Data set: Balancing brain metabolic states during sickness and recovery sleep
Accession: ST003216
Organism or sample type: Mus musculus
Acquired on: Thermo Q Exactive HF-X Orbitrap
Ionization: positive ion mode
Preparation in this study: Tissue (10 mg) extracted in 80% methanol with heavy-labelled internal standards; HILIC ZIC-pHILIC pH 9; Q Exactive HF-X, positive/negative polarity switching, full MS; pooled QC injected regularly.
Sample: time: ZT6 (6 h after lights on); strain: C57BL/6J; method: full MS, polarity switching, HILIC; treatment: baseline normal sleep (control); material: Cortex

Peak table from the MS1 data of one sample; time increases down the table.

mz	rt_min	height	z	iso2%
194.0845	20.29	1.5e6	-	-
239.1388	20.37	3.1e6	-	-
124.0869	20.44	5.7e6	-	-
98.0712	20.75	1.0e6	-	-
140.0817	20.75	5.5e5	-	-
84.0556	20.75	4.5e5	-	-
110.0712	20.75	3.5e5	-	-
112.0869	20.75	3.4e5	-	-
73.0759	20.75	3.3e5	-	-
152.0818	20.75	2.8e5	-	-
114.0662	20.88	2.7e6	-	-
194.0844	20.88	1.3e6	-	-
149.0233	20.94	5.7e6	-	-
239.1387	20.96	4.7e6	-	-
140.0818	21.06	5.5e6	-	-
110.0713	21.06	5.2e6	-	-
137.0822	21.06	4.8e6	-	-
122.0713	21.06	4.5e6	-	-
125.0709	21.06	4.4e6	-	-
97.0761	21.06	4.4e6	-	-
101.0709	21.06	3.9e6	-	-
114.0662	21.06	3.7e6	-	-
151.0975	21.06	3.0e6	-	-
113.0709	21.06	3.0e6	-	-
136.0869	21.06	2.9e6	-	-
152.0818	21.06	2.2e6	-	-
163.0978	21.06	2.0e6	-	-
126.0662	21.06	2.0e6	-	-
128.0819	21.06	1.9e6	-	-
84.0556	21.06	1.8e6	-	-
125.0821	21.06	1.7e6	-	-
138.0662	21.06	1.7e6	-	-
95.0603	21.06	1.6e6	-	-
167.0927	21.06	1.6e6	-	-
99.0552	21.06	1.6e6	-	-
127.0866	21.06	1.4e6	-	-
109.0760	21.06	1.2e6	-	-
117.0658	21.06	1.2e6	-	-
111.0553	21.06	1.2e6	-	-
148.0869	21.06	1.0e6	-	-
